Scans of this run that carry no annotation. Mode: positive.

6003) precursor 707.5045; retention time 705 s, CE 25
- m/z 81.0708 I 43
- m/z 88.1130 I 72
- m/z 115.8474 I 37
- m/z 184.0742 I 47
- m/z 191.7807 I 35
- m/z 300.8349 I 40
- m/z 327.8592 I 36
- m/z 462.4017 I 37
- m/z 471.3418 I 53
- m/z 597.5865 I 38
- m/z 635.3840 I 40
- m/z 687.4655 I 45
- m/z 707.5096 I 1000

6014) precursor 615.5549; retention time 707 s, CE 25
- m/z 153.8674 I 658
- m/z 153.8823 I 474
- m/z 226.8348 I 208
- m/z 303.2297 I 297
- m/z 313.2740 I 641
- m/z 335.2587 I 262
- m/z 337.2749 I 529
- m/z 359.2551 I 918
- m/z 551.5613 I 1000

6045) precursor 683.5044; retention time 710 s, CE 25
- m/z 110.9181 I 111
- m/z 272.7522 I 78
- m/z 372.8383 I 87
- m/z 457.4893 I 86
- m/z 615.5009 I 370
- m/z 627.1920 I 100
- m/z 683.5015 I 1000

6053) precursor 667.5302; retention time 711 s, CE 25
- m/z 166.8744 I 12
- m/z 329.2459 I 16
- m/z 339.2905 I 20
- m/z 361.2722 I 11
- m/z 363.2901 I 8
- m/z 385.2734 I 15
- m/z 667.5284 I 1000

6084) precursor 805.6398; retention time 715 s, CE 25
- m/z 86.0973 I 45
- m/z 184.0741 I 1000
- m/z 385.2750 I 96
- m/z 386.2784 I 106
- m/z 420.3254 I 40
- m/z 421.3288 I 35
- m/z 805.6411 I 127

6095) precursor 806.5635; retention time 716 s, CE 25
- m/z 86.0973 I 52
- m/z 184.0739 I 1000
- m/z 185.0774 I 67
- m/z 386.2780 I 38

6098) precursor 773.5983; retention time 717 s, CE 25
- m/z 86.0974 I 40
- m/z 184.0740 I 1000
- m/z 632.5720 I 58

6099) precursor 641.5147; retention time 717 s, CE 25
- m/z 303.2307 I 5
- m/z 313.2743 I 9
- m/z 329.2483 I 5
- m/z 337.2737 I 8
- m/z 339.2903 I 8
- m/z 359.2567 I 11
- m/z 385.2720 I 8
- m/z 641.5122 I 1000

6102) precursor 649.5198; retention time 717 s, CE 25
- m/z 162.3722 I 10
- m/z 649.5192 I 1000

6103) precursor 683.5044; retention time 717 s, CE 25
- m/z 106.9564 I 149
- m/z 197.1930 I 184
- m/z 423.6786 I 173
- m/z 468.0864 I 152
- m/z 478.5187 I 163
- m/z 615.4985 I 535
- m/z 683.5020 I 1000

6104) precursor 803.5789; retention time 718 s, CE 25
- m/z 86.0974 I 42
- m/z 120.9668 I 44
- m/z 164.0090 I 76
- m/z 184.0741 I 1000
- m/z 185.0775 I 101
- m/z 662.5592 I 56
- m/z 760.5359 I 125
- m/z 803.5812 I 125

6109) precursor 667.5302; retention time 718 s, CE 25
- m/z 166.8741 I 11
- m/z 166.8916 I 7
- m/z 329.2434 I 15
- m/z 337.2736 I 7
- m/z 339.2906 I 16
- m/z 361.2697 I 7
- m/z 385.2717 I 8
- m/z 667.5270 I 1000

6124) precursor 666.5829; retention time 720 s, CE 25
- m/z 102.1287 I 35
- m/z 166.6378 I 13
- m/z 666.5845 I 1000

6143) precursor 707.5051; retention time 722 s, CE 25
- m/z 110.9258 I 75
- m/z 144.8894 I 95
- m/z 184.0749 I 120
- m/z 363.6580 I 90
- m/z 380.0013 I 78
- m/z 707.5024 I 1000

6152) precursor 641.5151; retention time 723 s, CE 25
- m/z 85.1019 I 7
- m/z 301.2145 I 5
- m/z 337.2743 I 10
- m/z 339.2924 I 9
- m/z 341.3047 I 6
- m/z 357.2407 I 9
- m/z 641.5128 I 1000

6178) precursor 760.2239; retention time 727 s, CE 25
- m/z 91.0582 I 191
- m/z 149.0455 I 113
- m/z 167.0561 I 393
- m/z 184.0740 I 868
- m/z 225.0435 I 178
- m/z 239.0957 I 333
- m/z 240.0965 I 104
- m/z 241.0932 I 100
- m/z 281.0515 I 71
- m/z 299.0627 I 1000
- m/z 300.0632 I 416
- m/z 301.0603 I 540
- m/z 344.9769 I 93
- m/z 346.9752 I 74
- m/z 355.0709 I 175
- m/z 356.0714 I 99
- m/z 357.0692 I 171
- m/z 359.0295 I 444
- m/z 360.0300 I 235
- m/z 361.0275 I 380
- m/z 415.0382 I 172
- m/z 416.0392 I 120
- m/z 417.0363 I 251
- m/z 429.0904 I 122
- m/z 430.0907 I 87
- m/z 431.0884 I 191
- m/z 505.1078 I 144
- m/z 691.5292 I 73

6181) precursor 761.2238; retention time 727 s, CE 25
- m/z 91.0582 I 97
- m/z 149.0455 I 56
- m/z 167.0560 I 202
- m/z 168.0566 I 57
- m/z 184.0740 I 1000
- m/z 225.0434 I 85
- m/z 239.0957 I 150
- m/z 240.0962 I 84
- m/z 241.0931 I 62
- m/z 299.0626 I 396
- m/z 300.0632 I 330
- m/z 301.0603 I 306
- m/z 302.0606 I 134
- m/z 355.0710 I 62
- m/z 356.0713 I 83
- m/z 357.0693 I 80
- m/z 359.0292 I 148
- m/z 360.0300 I 180
- m/z 361.0274 I 182
- m/z 362.0274 I 115
- m/z 416.0384 I 77
- m/z 417.0359 I 101
- m/z 418.0355 I 81
- m/z 430.0909 I 57
- m/z 431.0888 I 71
- m/z 432.0885 I 63
- m/z 506.1076 I 64
- m/z 619.5681 I 93

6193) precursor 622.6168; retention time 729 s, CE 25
- m/z 88.0768 I 16
- m/z 184.0745 I 17
- m/z 311.2953 I 243
- m/z 338.3429 I 306
- m/z 356.3523 I 16
- m/z 604.6036 I 18
- m/z 622.6157 I 1000

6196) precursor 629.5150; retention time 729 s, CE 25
- m/z 303.2289 I 8
- m/z 327.2890 I 11
- m/z 337.2757 I 20
- m/z 349.2691 I 5
- m/z 359.2592 I 18
- m/z 629.5084 I 1000

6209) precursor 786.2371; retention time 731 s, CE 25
- m/z 86.0973 I 46
- m/z 184.0741 I 1000
- m/z 185.0772 I 62

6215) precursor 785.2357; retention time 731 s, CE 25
- m/z 86.0974 I 57
- m/z 184.0740 I 1000
- m/z 185.0774 I 53
- m/z 643.5907 I 56

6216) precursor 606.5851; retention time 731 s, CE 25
- m/z 238.2535 I 92
- m/z 250.2538 I 1000
- m/z 264.2691 I 74
- m/z 268.2646 I 140
- m/z 570.5627 I 36
- m/z 588.5719 I 134

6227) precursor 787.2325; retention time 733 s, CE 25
- m/z 86.0973 I 34
- m/z 184.0741 I 1000
- m/z 645.5868 I 58

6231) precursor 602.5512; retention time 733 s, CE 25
- m/z 150.6304 I 11
- m/z 602.5500 I 1000

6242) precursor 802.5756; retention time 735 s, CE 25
- m/z 81.0706 I 46
- m/z 86.0972 I 41
- m/z 95.0863 I 48
- m/z 120.9668 I 266
- m/z 121.1020 I 30
- m/z 145.9982 I 78
- m/z 164.0091 I 505
- m/z 176.9928 I 43
- m/z 184.0741 I 676
- m/z 185.0774 I 78
- m/z 335.3318 I 133
- m/z 442.3071 I 56
- m/z 463.2236 I 197
- m/z 473.3021 I 43
- m/z 639.5760 I 71
- m/z 661.5562 I 526
- m/z 679.5661 I 67
- m/z 759.5328 I 1000
- m/z 802.5727 I 781

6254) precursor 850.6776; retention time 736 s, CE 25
- m/z 184.0740 I 31
- m/z 577.5201 I 14
- m/z 709.6198 I 9
- m/z 850.6799 I 1000

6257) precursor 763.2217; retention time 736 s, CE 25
- m/z 86.0971 I 38
- m/z 91.0581 I 35
- m/z 167.0559 I 58
- m/z 169.0532 I 35
- m/z 184.0741 I 1000
- m/z 185.0776 I 120
- m/z 186.0785 I 53
- m/z 239.0958 I 35
- m/z 241.0930 I 37
- m/z 299.0635 I 95
- m/z 300.0638 I 109
- m/z 301.0603 I 139
- m/z 302.0591 I 73
- m/z 303.0591 I 53
- m/z 357.0683 I 36
- m/z 358.0686 I 35
- m/z 361.0259 I 62
- m/z 362.0292 I 59
- m/z 363.0256 I 40
- m/z 417.0350 I 34
- m/z 432.0859 I 31
- m/z 621.5780 I 115

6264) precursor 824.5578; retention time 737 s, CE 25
- m/z 75.9533 I 35
- m/z 81.0708 I 49
- m/z 86.0973 I 32
- m/z 95.0866 I 65
- m/z 109.1019 I 34
- m/z 146.9824 I 43
- m/z 167.9804 I 193
- m/z 184.0741 I 275
- m/z 185.9907 I 67
- m/z 206.1281 I 31
- m/z 206.1542 I 36
- m/z 264.2684 I 49
- m/z 551.5061 I 149
- m/z 683.6002 I 1000
- m/z 765.5911 I 69
- m/z 781.5131 I 112

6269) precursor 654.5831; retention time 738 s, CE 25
- m/z 163.6381 I 12
- m/z 301.5394 I 12
- m/z 654.5824 I 1000

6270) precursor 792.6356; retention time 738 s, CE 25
- m/z 86.0974 I 5
- m/z 88.0680 I 34
- m/z 88.0747 I 6
- m/z 184.0741 I 103
- m/z 185.0779 I 21
- m/z 186.0787 I 11
- m/z 198.1493 I 12
- m/z 493.3868 I 5
- m/z 651.5357 I 25
- m/z 792.6350 I 1000

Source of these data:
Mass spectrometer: Thermo Q Exactive Plus Orbitrap
Method: positive mode, reversed phase C18
Run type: pooled QC
Run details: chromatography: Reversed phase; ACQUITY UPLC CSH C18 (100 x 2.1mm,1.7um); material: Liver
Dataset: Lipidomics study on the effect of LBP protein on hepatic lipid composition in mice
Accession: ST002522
